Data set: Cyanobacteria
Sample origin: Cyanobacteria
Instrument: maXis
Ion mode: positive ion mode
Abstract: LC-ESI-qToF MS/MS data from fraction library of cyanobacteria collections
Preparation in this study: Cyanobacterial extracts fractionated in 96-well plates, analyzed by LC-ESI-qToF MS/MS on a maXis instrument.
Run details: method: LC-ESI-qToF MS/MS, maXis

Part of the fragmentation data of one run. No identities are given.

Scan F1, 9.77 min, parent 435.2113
Mz 395.249, int 4712 / Mz 364.651, int 5350 / Mz 278.108, int 4461 / Mz 263.157, int 9745 / Mz 249.145, int 5477 / Mz 248.140, int 4840 / Mz 206.099, int 5670 / Mz 151.048, int 4461 / Mz 138.036, int 10000 / Mz 129.991, int 4333

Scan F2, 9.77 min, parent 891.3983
Mz 507.160, int 4024 / Mz 477.183, int 4755 / Mz 475.184, int 8472 / Mz 474.173, int 6401 / Mz 472.159, int 6703 / Mz 441.200, int 10000 / Mz 439.185, int 9325 / Mz 410.240, int 4755 / Mz 409.225, int 7193 / Mz 408.225, int 5972

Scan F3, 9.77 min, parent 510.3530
Mz 508.579, int 10000 / Mz 508.331, int 2961 / Mz 507.320, int 1986 / Mz 499.842, int 2821 / Mz 499.360, int 2021 / Mz 471.104, int 4147 / Mz 373.215, int 2300 / Mz 363.802, int 1917 / Mz 317.128, int 2405 / Mz 210.120, int 2195

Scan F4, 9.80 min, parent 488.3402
Mz 485.797, int 10000 / Mz 485.416, int 5353 / Mz 485.297, int 6261 / Mz 448.191, int 5253 / Mz 354.911, int 5960 / Mz 341.242, int 5152 / Mz 331.172, int 5454 / Mz 226.956, int 5049 / Mz 193.089, int 5152 / Mz 144.075, int 5253

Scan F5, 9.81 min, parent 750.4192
Mz 713.398, int 1087 / Mz 712.380, int 3596 / Mz 711.384, int 4387 / Mz 710.386, int 2510 / Mz 709.965, int 1107 / Mz 709.382, int 10000 / Mz 455.281, int 1265 / Mz 430.948, int 1008 / Mz 430.907, int 1127 / Mz 330.162, int 1047

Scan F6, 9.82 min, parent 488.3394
Mz 485.851, int 9434 / Mz 485.293, int 7355 / Mz 477.843, int 8868 / Mz 417.249, int 8112 / Mz 404.911, int 8303 / Mz 395.219, int 8112 / Mz 351.698, int 10000 / Mz 336.268, int 7171 / Mz 282.012, int 8303 / Mz 199.089, int 8112

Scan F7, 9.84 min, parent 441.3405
Mz 439.353, int 10000 / Mz 418.721, int 4033 / Mz 371.157, int 6051 / Mz 301.962, int 4117 / Mz 276.181, int 4538 / Mz 276.132, int 4117 / Mz 264.084, int 4286 / Mz 262.131, int 4960 / Mz 203.177, int 4370 / Mz 178.071, int 4623

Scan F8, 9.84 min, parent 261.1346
Mz 261.131, int 10000 / Mz 259.115, int 1769 / Mz 259.103, int 403 / Mz 259.095, int 1027 / Mz 193.117, int 585 / Mz 160.139, int 546 / Mz 137.959, int 507

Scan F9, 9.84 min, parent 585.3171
Mz 551.320, int 1270 / Mz 549.335, int 3311 / Mz 315.125, int 1131 / Mz 294.174, int 1104 / Mz 293.172, int 1393 / Mz 275.161, int 1296 / Mz 266.143, int 1642 / Mz 265.140, int 10000 / Mz 226.956, int 1186 / Mz 192.110, int 1351

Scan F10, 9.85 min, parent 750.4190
Mz 713.381, int 2708 / Mz 712.377, int 2686 / Mz 711.380, int 4338 / Mz 710.380, int 4443 / Mz 709.381, int 10000 / Mz 693.326, int 1260 / Mz 441.324, int 1447 / Mz 406.966, int 1136 / Mz 266.261, int 1157 / Mz 234.829, int 1260

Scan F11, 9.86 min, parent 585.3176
Mz 551.329, int 1210 / Mz 549.334, int 1733 / Mz 317.123, int 844 / Mz 315.127, int 1236 / Mz 305.172, int 1694 / Mz 293.172, int 4924 / Mz 279.144, int 1014 / Mz 266.143, int 2191 / Mz 265.140, int 10000 / Mz 192.113, int 876

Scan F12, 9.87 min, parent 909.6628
Mz 605.771, int 1918 / Mz 495.361, int 1698 / Mz 480.574, int 1808 / Mz 477.204, int 1698 / Mz 449.210, int 2103 / Mz 362.921, int 3579 / Mz 287.202, int 1734 / Mz 226.951, int 10000 / Mz 134.088, int 1881 / Mz 123.117, int 1734

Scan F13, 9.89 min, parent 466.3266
Mz 464.300, int 5960 / Mz 463.845, int 5686 / Mz 463.785, int 10000 / Mz 463.304, int 5780 / Mz 455.326, int 5960 / Mz 427.321, int 4677 / Mz 265.954, int 4771 / Mz 257.886, int 5319 / Mz 239.783, int 5045 / Mz 226.954, int 4677

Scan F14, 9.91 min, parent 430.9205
Mz 429.403, int 958 / Mz 429.313, int 3193 / Mz 429.270, int 1357 / Mz 428.375, int 1038 / Mz 428.294, int 1317 / Mz 362.925, int 2076 / Mz 311.289, int 1138 / Mz 294.943, int 1317 / Mz 279.848, int 1098 / Mz 226.950, int 10000

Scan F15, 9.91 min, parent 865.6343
Mz 863.718, int 2577 / Mz 863.426, int 3537 / Mz 862.433, int 7525 / Mz 861.433, int 3537 / Mz 578.856, int 2778 / Mz 551.032, int 2929 / Mz 473.170, int 4497 / Mz 411.242, int 2577 / Mz 362.912, int 2880 / Mz 226.948, int 10000

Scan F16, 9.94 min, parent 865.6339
Mz 865.623, int 10000 / Mz 863.440, int 1130 / Mz 862.445, int 1074 / Mz 817.805, int 847 / Mz 597.376, int 885 / Mz 491.904, int 885 / Mz 321.866, int 866 / Mz 305.124, int 847 / Mz 226.953, int 1017 / Mz 172.118, int 1130

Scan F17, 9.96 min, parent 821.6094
Mz 817.481, int 10000 / Mz 786.130, int 7538 / Mz 622.791, int 7846 / Mz 417.196, int 7538 / Mz 367.180, int 7692 / Mz 362.918, int 9386 / Mz 305.180, int 9539 / Mz 226.959, int 8310 / Mz 158.966, int 8157 / Mz 135.088, int 8618

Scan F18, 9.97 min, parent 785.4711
Mz 783.408, int 4954 / Mz 515.892, int 5871 / Mz 505.276, int 4403 / Mz 439.199, int 10000 / Mz 411.202, int 5688 / Mz 288.928, int 4220 / Mz 262.911, int 4312 / Mz 243.937, int 5780 / Mz 226.950, int 7984 / Mz 158.961, int 7618

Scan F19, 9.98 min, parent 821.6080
Mz 817.512, int 5566 / Mz 765.336, int 4949 / Mz 431.903, int 5051 / Mz 352.897, int 6082 / Mz 286.858, int 5358 / Mz 281.001, int 5566 / Mz 226.947, int 10000 / Mz 158.968, int 5566 / Mz 142.040, int 4842 / Mz 93.072, int 5051

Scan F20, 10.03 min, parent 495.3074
Mz 492.579, int 4823 / Mz 457.132, int 4823 / Mz 280.108, int 4124 / Mz 276.152, int 3948 / Mz 267.207, int 4386 / Mz 256.948, int 4650 / Mz 226.952, int 10000 / Mz 172.118, int 4124 / Mz 158.986, int 5438 / Mz 120.984, int 3859

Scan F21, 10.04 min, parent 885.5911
Mz 498.305, int 795 / Mz 496.301, int 1613 / Mz 495.300, int 10000 / Mz 494.565, int 520 / Mz 433.020, int 602 / Mz 430.906, int 498 / Mz 414.267, int 966 / Mz 413.264, int 2876 / Mz 301.152, int 498 / Mz 226.947, int 1174

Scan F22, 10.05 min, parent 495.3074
Mz 493.305, int 2078 / Mz 493.242, int 1810 / Mz 492.547, int 1870 / Mz 413.258, int 2017 / Mz 362.927, int 2404 / Mz 294.940, int 1573 / Mz 288.942, int 1751 / Mz 226.951, int 10000 / Mz 172.108, int 1632 / Mz 158.965, int 3532

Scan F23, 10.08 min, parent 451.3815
Mz 451.376, int 10000 / Mz 449.286, int 1580 / Mz 448.781, int 759 / Mz 448.376, int 746 / Mz 414.269, int 1692 / Mz 413.266, int 3730 / Mz 331.187, int 696 / Mz 315.161, int 771 / Mz 278.103, int 696 / Mz 220.223, int 821

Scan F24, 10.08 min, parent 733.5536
Mz 730.601, int 5975 / Mz 571.887, int 6099 / Mz 498.907, int 5852 / Mz 306.120, int 6464 / Mz 278.076, int 6464 / Mz 244.132, int 5733 / Mz 226.952, int 10000 / Mz 177.130, int 6464 / Mz 172.897, int 6341 / Mz 154.969, int 5975

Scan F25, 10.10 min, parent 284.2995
Mz 282.136, int 2960 / Mz 282.103, int 3356 / Mz 267.269, int 2829 / Mz 233.900, int 3094 / Mz 216.096, int 3752 / Mz 210.100, int 3817 / Mz 171.102, int 2698 / Mz 148.002, int 2633 / Mz 129.989, int 10000 / Mz 97.097, int 2829

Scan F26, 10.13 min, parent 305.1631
Mz 305.159, int 10000 / Mz 303.175, int 774 / Mz 303.143, int 728 / Mz 298.969, int 714 / Mz 296.212, int 956 / Mz 226.264, int 562 / Mz 176.971, int 622 / Mz 156.995, int 683

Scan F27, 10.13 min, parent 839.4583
Mz 702.867, int 5393 / Mz 567.902, int 3128 / Mz 419.219, int 3632 / Mz 310.075, int 5859 / Mz 278.105, int 9277 / Mz 247.136, int 4928 / Mz 246.129, int 7875 / Mz 244.114, int 2911 / Mz 226.953, int 10000 / Mz 158.964, int 2948

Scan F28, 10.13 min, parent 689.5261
Mz 687.516, int 8069 / Mz 686.451, int 6708 / Mz 685.420, int 6934 / Mz 337.277, int 5570 / Mz 301.116, int 5683 / Mz 265.162, int 5683 / Mz 240.962, int 5455 / Mz 200.949, int 7956 / Mz 175.809, int 5912 / Mz 158.966, int 10000

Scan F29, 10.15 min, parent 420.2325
Mz 420.227, int 10000 / Mz 386.690, int 502 / Mz 349.662, int 487 / Mz 278.103, int 1460 / Mz 246.133, int 974 / Mz 243.024, int 502 / Mz 232.111, int 573 / Mz 204.079, int 651 / Mz 165.063, int 455 / Mz 138.037, int 1193

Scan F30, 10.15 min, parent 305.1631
Mz 303.112, int 4769 / Mz 232.988, int 5932 / Mz 217.159, int 6166 / Mz 212.240, int 10000 / Mz 185.124, int 4883 / Mz 158.966, int 4535 / Mz 158.096, int 6861 / Mz 157.884, int 4302

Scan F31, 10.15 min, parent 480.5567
Mz 441.342, int 10000 / Mz 347.658, int 7965 / Mz 344.862, int 8476 / Mz 334.272, int 7458 / Mz 299.234, int 8476 / Mz 282.979, int 7290 / Mz 260.893, int 8308 / Mz 256.298, int 8308 / Mz 175.152, int 7458 / Mz 125.074, int 8643

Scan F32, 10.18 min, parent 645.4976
Mz 645.488, int 10000 / Mz 643.344, int 1000 / Mz 507.160, int 1055 / Mz 442.875, int 1055 / Mz 388.778, int 1019 / Mz 333.278, int 1797 / Mz 278.110, int 1093 / Mz 226.951, int 2037 / Mz 185.113, int 1000 / Mz 116.054, int 1037

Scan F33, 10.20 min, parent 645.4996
Mz 643.274, int 4179 / Mz 641.630, int 4255 / Mz 641.469, int 3507 / Mz 334.276, int 4850 / Mz 333.280, int 10000 / Mz 306.896, int 4031 / Mz 292.120, int 3583 / Mz 226.947, int 8436 / Mz 159.971, int 4329 / Mz 133.984, int 4255

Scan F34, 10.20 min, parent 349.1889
Mz 349.185, int 10000 / Mz 347.170, int 764 / Mz 347.127, int 689 / Mz 310.330, int 745 / Mz 279.116, int 912 / Mz 237.107, int 801 / Mz 200.157, int 726 / Mz 197.207, int 707 / Mz 142.121, int 819 / Mz 100.074, int 1043

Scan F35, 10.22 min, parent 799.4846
Mz 799.473, int 10000 / Mz 797.508, int 912 / Mz 505.176, int 1855 / Mz 498.898, int 928 / Mz 352.894, int 1312 / Mz 302.118, int 1936 / Mz 288.107, int 1744 / Mz 228.957, int 1024 / Mz 226.952, int 1873 / Mz 158.967, int 1569

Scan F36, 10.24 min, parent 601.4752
Mz 599.358, int 6711 / Mz 598.896, int 10000 / Mz 593.905, int 6331 / Mz 570.342, int 6964 / Mz 505.315, int 6205 / Mz 440.774, int 6458 / Mz 248.157, int 6331 / Mz 184.894, int 6837 / Mz 173.154, int 6711 / Mz 158.962, int 6458

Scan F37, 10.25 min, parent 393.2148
Mz 393.210, int 10000 / Mz 391.252, int 1044 / Mz 391.204, int 1006 / Mz 350.260, int 1354 / Mz 328.227, int 890 / Mz 259.099, int 890 / Mz 239.725, int 1083 / Mz 229.050, int 793 / Mz 157.102, int 890 / Mz 111.041, int 812

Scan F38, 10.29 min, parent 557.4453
Mz 557.437, int 10000 / Mz 555.383, int 1072 / Mz 554.865, int 1050 / Mz 554.370, int 1991 / Mz 551.874, int 1094 / Mz 430.914, int 1160 / Mz 420.887, int 1334 / Mz 403.216, int 1072 / Mz 265.967, int 1532 / Mz 226.955, int 2275

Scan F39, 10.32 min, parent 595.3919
Mz 593.401, int 5104 / Mz 593.357, int 9478 / Mz 525.284, int 10000 / Mz 362.927, int 5731 / Mz 327.197, int 5313 / Mz 290.122, int 5104 / Mz 288.117, int 5936 / Mz 243.943, int 4791 / Mz 243.021, int 5522 / Mz 220.078, int 5000

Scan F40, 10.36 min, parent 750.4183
Mz 747.510, int 457 / Mz 713.362, int 487 / Mz 712.385, int 3162 / Mz 711.379, int 7031 / Mz 710.387, int 5962 / Mz 709.378, int 10000 / Mz 695.347, int 402 / Mz 694.354, int 713 / Mz 653.305, int 524 / Mz 226.950, int 902

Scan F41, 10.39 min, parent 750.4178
Mz 713.386, int 446 / Mz 712.382, int 2030 / Mz 711.381, int 5859 / Mz 710.382, int 5264 / Mz 709.378, int 10000 / Mz 695.340, int 470 / Mz 693.354, int 780 / Mz 653.303, int 530 / Mz 263.148, int 435 / Mz 226.948, int 685

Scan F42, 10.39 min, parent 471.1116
Mz 469.385, int 10000 / Mz 469.292, int 3101 / Mz 468.288, int 2234 / Mz 457.261, int 1800 / Mz 428.290, int 2567 / Mz 427.286, int 2701 / Mz 336.934, int 1734 / Mz 199.109, int 1800 / Mz 172.116, int 7269 / Mz 116.052, int 3900

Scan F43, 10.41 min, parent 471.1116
Mz 469.390, int 10000 / Mz 469.289, int 1930 / Mz 468.277, int 2299 / Mz 428.277, int 1909 / Mz 427.273, int 1170 / Mz 405.299, int 1067 / Mz 397.165, int 1129 / Mz 286.037, int 985 / Mz 265.960, int 1211 / Mz 172.120, int 2012

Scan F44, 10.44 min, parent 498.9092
Mz 495.850, int 1031 / Mz 495.562, int 921 / Mz 495.336, int 921 / Mz 362.923, int 1565 / Mz 295.949, int 884 / Mz 294.933, int 1510 / Mz 227.958, int 2007 / Mz 226.953, int 10000 / Mz 163.112, int 1105 / Mz 158.961, int 1824

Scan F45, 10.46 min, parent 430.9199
Mz 429.319, int 2622 / Mz 365.100, int 815 / Mz 312.303, int 919 / Mz 311.296, int 815 / Mz 294.942, int 726 / Mz 227.955, int 1022 / Mz 227.076, int 696 / Mz 226.952, int 10000 / Mz 209.101, int 845 / Mz 158.964, int 1333

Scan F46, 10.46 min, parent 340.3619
Mz 340.357, int 10000 / Mz 338.290, int 744 / Mz 294.352, int 528 / Mz 282.270, int 595 / Mz 271.083, int 555 / Mz 268.325, int 636 / Mz 231.203, int 568 / Mz 211.137, int 677 / Mz 198.152, int 636 / Mz 135.000, int 595

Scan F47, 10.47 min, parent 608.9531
Mz 607.394, int 4949 / Mz 606.461, int 6392 / Mz 606.403, int 7319 / Mz 472.901, int 5464 / Mz 469.927, int 6597 / Mz 430.916, int 4949 / Mz 267.973, int 5259 / Mz 250.879, int 4846 / Mz 233.183, int 4949 / Mz 226.958, int 10000

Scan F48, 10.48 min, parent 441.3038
Mz 441.298, int 10000 / Mz 439.273, int 405 / Mz 439.237, int 347 / Mz 438.232, int 473 / Mz 371.165, int 168 / Mz 315.157, int 666 / Mz 226.955, int 222 / Mz 175.013, int 211 / Mz 171.003, int 179 / Mz 162.039, int 175

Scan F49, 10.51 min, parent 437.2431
Mz 434.206, int 5944 / Mz 420.356, int 4455 / Mz 419.276, int 4654 / Mz 418.250, int 4852 / Mz 371.166, int 10000 / Mz 313.313, int 4257 / Mz 300.061, int 4852 / Mz 252.875, int 5247 / Mz 249.104, int 5150 / Mz 185.896, int 4455

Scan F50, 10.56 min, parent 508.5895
Mz 506.566, int 1644 / Mz 505.324, int 1119 / Mz 477.757, int 1119 / Mz 442.297, int 1804 / Mz 441.297, int 10000 / Mz 440.165, int 1073 / Mz 439.154, int 1119 / Mz 226.948, int 1165 / Mz 201.870, int 1096 / Mz 171.008, int 1050

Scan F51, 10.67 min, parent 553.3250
Mz 551.632, int 1693 / Mz 551.355, int 2844 / Mz 550.622, int 1479 / Mz 533.342, int 705 / Mz 520.339, int 894 / Mz 519.342, int 4241 / Mz 518.346, int 2788 / Mz 517.340, int 10000 / Mz 485.339, int 573 / Mz 481.362, int 648

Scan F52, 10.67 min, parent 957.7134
Mz 955.600, int 3086 / Mz 730.484, int 4301 / Mz 729.486, int 2477 / Mz 680.473, int 2956 / Mz 679.472, int 10000 / Mz 585.458, int 2607 / Mz 401.946, int 2173 / Mz 357.277, int 2259 / Mz 226.951, int 4433 / Mz 211.202, int 2303

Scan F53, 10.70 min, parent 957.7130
Mz 730.494, int 2343 / Mz 729.496, int 2133 / Mz 680.471, int 7198 / Mz 679.475, int 10000 / Mz 379.942, int 2384 / Mz 362.921, int 2510 / Mz 346.975, int 2343 / Mz 278.070, int 2176 / Mz 226.954, int 5019 / Mz 158.019, int 2384

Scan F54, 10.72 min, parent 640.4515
Mz 638.396, int 7236 / Mz 638.338, int 6277 / Mz 637.377, int 6277 / Mz 608.902, int 5745 / Mz 529.430, int 5745 / Mz 471.106, int 10000 / Mz 430.899, int 6387 / Mz 291.077, int 5855 / Mz 283.265, int 8409 / Mz 226.957, int 5745

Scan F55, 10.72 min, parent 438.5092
Mz 438.504, int 10000 / Mz 436.221, int 1297 / Mz 435.206, int 1213 / Mz 423.271, int 1192 / Mz 388.838, int 1004 / Mz 372.165, int 1359 / Mz 371.160, int 1297 / Mz 300.974, int 1359 / Mz 172.111, int 1004 / Mz 171.013, int 1025

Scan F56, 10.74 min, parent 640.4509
Mz 640.442, int 10000 / Mz 638.601, int 745 / Mz 638.476, int 690 / Mz 638.385, int 890 / Mz 637.967, int 1090 / Mz 471.103, int 834 / Mz 382.153, int 1012 / Mz 283.266, int 1636 / Mz 255.228, int 701 / Mz 226.950, int 856

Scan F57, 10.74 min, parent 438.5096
Mz 436.226, int 4347 / Mz 352.102, int 5108 / Mz 315.156, int 10000 / Mz 301.138, int 4455 / Mz 283.174, int 4347 / Mz 271.880, int 5325 / Mz 214.253, int 9022 / Mz 187.220, int 5653 / Mz 175.150, int 5216 / Mz 128.952, int 5869

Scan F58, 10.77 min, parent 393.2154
Mz 391.192, int 10000 / Mz 391.007, int 4838 / Mz 390.310, int 4407 / Mz 354.065, int 4731 / Mz 284.045, int 4514 / Mz 197.193, int 5374 / Mz 158.959, int 5269 / Mz 131.128, int 5911 / Mz 120.985, int 4731 / Mz 107.967, int 4193

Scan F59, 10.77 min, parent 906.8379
Mz 903.562, int 1465 / Mz 634.880, int 1208 / Mz 455.281, int 1498 / Mz 443.303, int 1160 / Mz 442.300, int 3721 / Mz 441.296, int 10000 / Mz 362.929, int 1191 / Mz 294.937, int 1610 / Mz 226.950, int 5620 / Mz 158.962, int 1901

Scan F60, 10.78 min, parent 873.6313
Mz 457.268, int 2812 / Mz 456.309, int 2081 / Mz 455.312, int 10000 / Mz 442.304, int 3328 / Mz 441.297, int 9751 / Mz 439.509, int 1691 / Mz 438.505, int 1797 / Mz 362.922, int 1531 / Mz 294.939, int 1442 / Mz 226.952, int 3738

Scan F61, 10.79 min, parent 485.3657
Mz 485.360, int 10000 / Mz 483.266, int 1525 / Mz 482.343, int 1727 / Mz 442.300, int 6382 / Mz 441.298, int 9087 / Mz 411.244, int 1281 / Mz 351.095, int 1525 / Mz 336.251, int 1321 / Mz 226.950, int 1423 / Mz 147.004, int 1118

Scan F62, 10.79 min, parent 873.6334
Mz 457.277, int 2192 / Mz 456.317, int 3921 / Mz 455.312, int 10000 / Mz 454.490, int 1440 / Mz 442.298, int 3855 / Mz 441.299, int 9648 / Mz 438.501, int 2000 / Mz 315.151, int 1392 / Mz 226.947, int 2080 / Mz 158.963, int 1744

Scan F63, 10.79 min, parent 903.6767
Mz 770.860, int 1119 / Mz 658.549, int 793 / Mz 566.879, int 1098 / Mz 498.897, int 1130 / Mz 485.361, int 1174 / Mz 480.552, int 1130 / Mz 442.300, int 1989 / Mz 441.295, int 10000 / Mz 362.926, int 870 / Mz 226.953, int 2935

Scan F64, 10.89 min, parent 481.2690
Mz 479.246, int 1544 / Mz 447.257, int 891 / Mz 444.387, int 1050 / Mz 442.294, int 1901 / Mz 441.297, int 10000 / Mz 441.159, int 1208 / Mz 409.208, int 950 / Mz 378.160, int 1050 / Mz 293.172, int 970 / Mz 284.995, int 872

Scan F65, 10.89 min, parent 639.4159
Mz 636.916, int 4403 / Mz 608.872, int 5000 / Mz 593.581, int 4629 / Mz 575.426, int 6794 / Mz 504.958, int 4777 / Mz 311.304, int 4255 / Mz 284.269, int 5374 / Mz 283.262, int 10000 / Mz 226.948, int 8065 / Mz 158.961, int 4032

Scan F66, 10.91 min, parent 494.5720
Mz 494.566, int 10000 / Mz 492.328, int 626 / Mz 456.317, int 1410 / Mz 455.314, int 3586 / Mz 362.927, int 713 / Mz 312.286, int 412 / Mz 242.290, int 467 / Mz 237.117, int 475 / Mz 226.952, int 1045 / Mz 149.140, int 404

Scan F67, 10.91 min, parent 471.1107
Mz 471.106, int 10000 / Mz 469.383, int 1414 / Mz 469.280, int 1056 / Mz 406.231, int 916 / Mz 286.034, int 1708 / Mz 238.006, int 823 / Mz 174.108, int 792 / Mz 172.117, int 2920 / Mz 158.964, int 1724 / Mz 116.051, int 947

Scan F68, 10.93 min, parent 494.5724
Mz 494.566, int 10000 / Mz 492.825, int 199 / Mz 492.332, int 211 / Mz 491.304, int 309 / Mz 457.329, int 425 / Mz 456.319, int 1031 / Mz 455.312, int 2744 / Mz 270.318, int 202 / Mz 242.285, int 294 / Mz 226.951, int 1079

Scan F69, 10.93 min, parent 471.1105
Mz 469.389, int 7379 / Mz 469.301, int 5609 / Mz 469.256, int 5061 / Mz 431.330, int 4817 / Mz 405.201, int 3719 / Mz 395.156, int 4756 / Mz 286.042, int 4633 / Mz 265.960, int 5976 / Mz 172.115, int 10000 / Mz 129.987, int 3355

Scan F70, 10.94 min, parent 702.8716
Mz 626.937, int 1221 / Mz 566.894, int 1698 / Mz 498.894, int 1987 / Mz 430.916, int 10000 / Mz 362.926, int 2133 / Mz 283.275, int 1366 / Mz 271.079, int 1946 / Mz 226.952, int 6914 / Mz 177.125, int 1077 / Mz 158.964, int 4285

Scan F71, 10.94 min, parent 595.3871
Mz 595.381, int 10000 / Mz 593.453, int 1137 / Mz 509.280, int 1221 / Mz 494.560, int 1874 / Mz 284.297, int 1158 / Mz 226.950, int 1432 / Mz 185.889, int 1284 / Mz 184.886, int 1494 / Mz 173.082, int 1221 / Mz 158.964, int 2063

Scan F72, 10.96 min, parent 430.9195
Mz 429.355, int 549 / Mz 429.321, int 2507 / Mz 429.276, int 575 / Mz 428.242, int 455 / Mz 311.298, int 729 / Mz 289.196, int 498 / Mz 226.951, int 10000 / Mz 159.966, int 524 / Mz 158.963, int 1168 / Mz 149.029, int 1279

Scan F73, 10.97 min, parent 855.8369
Mz 583.878, int 1086 / Mz 498.900, int 1223 / Mz 455.317, int 1223 / Mz 442.301, int 2123 / Mz 441.296, int 10000 / Mz 439.503, int 2123 / Mz 438.505, int 5195 / Mz 427.274, int 1155 / Mz 362.925, int 1426 / Mz 226.950, int 2920

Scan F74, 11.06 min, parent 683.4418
Mz 683.432, int 10000 / Mz 663.485, int 927 / Mz 648.440, int 873 / Mz 600.891, int 1105 / Mz 566.903, int 945 / Mz 478.873, int 1230 / Mz 393.921, int 909 / Mz 353.815, int 927 / Mz 308.892, int 891 / Mz 226.957, int 909

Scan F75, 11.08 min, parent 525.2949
Mz 525.288, int 10000 / Mz 523.602, int 5029 / Mz 523.362, int 1361 / Mz 522.594, int 8364 / Mz 478.529, int 1243 / Mz 455.319, int 1381 / Mz 388.860, int 1775 / Mz 252.869, int 1676 / Mz 199.168, int 1342 / Mz 184.889, int 1815

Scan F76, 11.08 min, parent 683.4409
Mz 683.432, int 10000 / Mz 681.465, int 1049 / Mz 679.584, int 1248 / Mz 362.933, int 977 / Mz 271.100, int 1103 / Mz 249.108, int 1049 / Mz 226.955, int 941 / Mz 197.976, int 1465 / Mz 158.966, int 922 / Mz 150.128, int 1592

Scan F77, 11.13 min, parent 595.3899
Mz 595.381, int 7075 / Mz 593.436, int 1868 / Mz 593.380, int 1577 / Mz 553.347, int 1660 / Mz 525.293, int 2551 / Mz 499.274, int 1494 / Mz 498.279, int 2593 / Mz 497.279, int 10000 / Mz 441.218, int 2966 / Mz 226.951, int 1598

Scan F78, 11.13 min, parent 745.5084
Mz 745.508, int 2876 / Mz 743.511, int 2522 / Mz 451.211, int 1417 / Mz 434.198, int 1792 / Mz 433.197, int 5894 / Mz 270.978, int 1542 / Mz 265.963, int 1438 / Mz 249.153, int 1771 / Mz 248.145, int 10000 / Mz 226.954, int 2646

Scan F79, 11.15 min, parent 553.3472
Mz 551.630, int 855 / Mz 551.547, int 386 / Mz 551.353, int 3513 / Mz 550.628, int 2379 / Mz 499.287, int 1089 / Mz 498.282, int 3049 / Mz 497.279, int 10000 / Mz 464.518, int 406 / Mz 441.215, int 489 / Mz 265.959, int 401

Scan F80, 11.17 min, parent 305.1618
Mz 305.159, int 10000 / Mz 303.135, int 352 / Mz 303.106, int 202 / Mz 302.130, int 253 / Mz 259.001, int 192 / Mz 240.145, int 192 / Mz 226.948, int 183 / Mz 212.241, int 272 / Mz 195.120, int 197 / Mz 162.996, int 192

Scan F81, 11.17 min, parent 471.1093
Mz 471.103, int 6265 / Mz 469.452, int 690 / Mz 469.385, int 931 / Mz 469.327, int 10000 / Mz 408.666, int 591 / Mz 265.956, int 811 / Mz 226.957, int 635 / Mz 200.953, int 844 / Mz 172.116, int 1938 / Mz 116.051, int 854

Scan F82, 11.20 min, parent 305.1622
Mz 303.137, int 2745 / Mz 303.103, int 10000 / Mz 289.183, int 3660 / Mz 285.284, int 3660 / Mz 235.163, int 3465 / Mz 216.905, int 2549 / Mz 212.250, int 3334 / Mz 212.229, int 2483 / Mz 173.133, int 2681 / Mz 168.819, int 2811

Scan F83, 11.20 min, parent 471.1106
Mz 469.381, int 1326 / Mz 469.327, int 10000 / Mz 468.807, int 769 / Mz 437.248, int 753 / Mz 288.192, int 769 / Mz 270.983, int 851 / Mz 265.960, int 1423 / Mz 200.951, int 884 / Mz 172.116, int 3977 / Mz 116.051, int 1555

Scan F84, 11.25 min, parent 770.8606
Mz 767.528, int 2401 / Mz 634.869, int 2067 / Mz 566.884, int 2097 / Mz 498.898, int 5503 / Mz 430.918, int 4651 / Mz 362.925, int 2432 / Mz 271.093, int 2036 / Mz 226.951, int 10000 / Mz 158.962, int 4802 / Mz 121.107, int 1915

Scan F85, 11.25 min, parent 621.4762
Mz 621.468, int 10000 / Mz 619.432, int 2996 / Mz 618.464, int 1772 / Mz 505.385, int 1329 / Mz 502.671, int 1309 / Mz 488.900, int 1309 / Mz 463.340, int 1625 / Mz 408.275, int 1414 / Mz 407.277, int 1582 / Mz 235.128, int 4746

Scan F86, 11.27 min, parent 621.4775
Mz 621.470, int 10000 / Mz 619.489, int 919 / Mz 619.400, int 1162 / Mz 603.459, int 892 / Mz 548.414, int 933 / Mz 519.370, int 1554 / Mz 407.276, int 1311 / Mz 337.201, int 1054 / Mz 235.129, int 2324 / Mz 226.947, int 1135

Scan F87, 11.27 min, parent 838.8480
Mz 771.479, int 1597 / Mz 702.861, int 2395 / Mz 566.885, int 3613 / Mz 494.570, int 1302 / Mz 430.913, int 1492 / Mz 423.337, int 1555 / Mz 363.928, int 1177 / Mz 294.939, int 2563 / Mz 243.935, int 1177 / Mz 226.952, int 10000

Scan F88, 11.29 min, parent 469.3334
Mz 469.328, int 10000 / Mz 467.254, int 2032 / Mz 466.817, int 1437 / Mz 466.527, int 2385 / Mz 466.327, int 1708 / Mz 349.408, int 1572 / Mz 283.322, int 1735 / Mz 265.967, int 3145 / Mz 172.114, int 3523 / Mz 116.054, int 1517

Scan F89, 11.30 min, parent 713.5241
Mz 713.516, int 10000 / Mz 711.438, int 1613 / Mz 579.455, int 1161 / Mz 544.361, int 1268 / Mz 455.323, int 1204 / Mz 447.902, int 1440 / Mz 430.915, int 1183 / Mz 335.187, int 1312 / Mz 227.104, int 1440 / Mz 143.102, int 1118

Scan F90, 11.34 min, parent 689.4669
Mz 687.400, int 2102 / Mz 686.550, int 1836 / Mz 686.437, int 2412 / Mz 685.433, int 2588 / Mz 622.473, int 3340 / Mz 621.467, int 10000 / Mz 547.397, int 2654 / Mz 408.273, int 2301 / Mz 313.181, int 2279 / Mz 291.152, int 1726

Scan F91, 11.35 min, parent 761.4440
Mz 761.433, int 10000 / Mz 759.459, int 1438 / Mz 758.481, int 1597 / Mz 622.470, int 2439 / Mz 621.472, int 1299 / Mz 385.244, int 1017 / Mz 362.927, int 2280 / Mz 248.148, int 1333 / Mz 226.949, int 2703 / Mz 90.979, int 1088

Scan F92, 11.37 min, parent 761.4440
Mz 761.435, int 10000 / Mz 759.479, int 1196 / Mz 758.549, int 1547 / Mz 757.566, int 1053 / Mz 757.523, int 1037 / Mz 622.470, int 1116 / Mz 470.166, int 973 / Mz 469.167, int 1053 / Mz 362.923, int 1212 / Mz 129.996, int 1037

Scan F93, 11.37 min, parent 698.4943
Mz 698.486, int 4382 / Mz 695.488, int 1321 / Mz 630.490, int 1300 / Mz 566.886, int 5264 / Mz 498.897, int 1300 / Mz 430.911, int 4360 / Mz 362.931, int 1321 / Mz 312.298, int 1552 / Mz 311.294, int 1342 / Mz 226.950, int 10000

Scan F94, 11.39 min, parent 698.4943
Mz 698.485, int 10000 / Mz 696.665, int 960 / Mz 696.033, int 746 / Mz 587.462, int 894 / Mz 566.879, int 1281 / Mz 430.916, int 1826 / Mz 405.325, int 787 / Mz 311.930, int 800 / Mz 272.189, int 733 / Mz 226.951, int 2708

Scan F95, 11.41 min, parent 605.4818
Mz 603.448, int 10000 / Mz 603.384, int 6542 / Mz 603.126, int 4905 / Mz 602.426, int 5000 / Mz 587.357, int 5481 / Mz 521.575, int 6830 / Mz 226.954, int 7020 / Mz 214.254, int 4905 / Mz 130.005, int 5288 / Mz 129.989, int 5674

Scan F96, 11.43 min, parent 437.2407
Mz 435.213, int 9485 / Mz 435.139, int 4786 / Mz 434.258, int 5471 / Mz 401.232, int 3761 / Mz 390.298, int 3761 / Mz 376.320, int 3846 / Mz 371.160, int 10000 / Mz 321.861, int 4869 / Mz 149.023, int 4616 / Mz 130.166, int 4869

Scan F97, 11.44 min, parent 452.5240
Mz 419.252, int 8000 / Mz 413.262, int 9455 / Mz 395.204, int 9269 / Mz 385.186, int 7820 / Mz 371.160, int 8000 / Mz 300.961, int 8180 / Mz 251.169, int 8180 / Mz 173.146, int 7820 / Mz 133.104, int 10000 / Mz 99.081, int 8000

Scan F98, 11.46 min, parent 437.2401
Mz 437.235, int 10000 / Mz 435.233, int 662 / Mz 379.920, int 718 / Mz 371.163, int 1470 / Mz 317.218, int 662 / Mz 311.095, int 539 / Mz 300.968, int 539 / Mz 243.956, int 550 / Mz 184.890, int 729 / Mz 147.004, int 617

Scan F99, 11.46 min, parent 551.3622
Mz 549.288, int 6019 / Mz 518.340, int 4815 / Mz 488.263, int 5739 / Mz 483.298, int 4815 / Mz 482.259, int 4908 / Mz 481.263, int 10000 / Mz 296.331, int 4815 / Mz 283.315, int 6573 / Mz 130.164, int 5554 / Mz 129.987, int 8796

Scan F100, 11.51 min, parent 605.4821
Mz 603.459, int 10000 / Mz 602.430, int 564 / Mz 313.267, int 490 / Mz 293.215, int 712 / Mz 266.997, int 472 / Mz 265.968, int 971 / Mz 228.957, int 472 / Mz 227.957, int 509 / Mz 173.078, int 537 / Mz 130.998, int 500
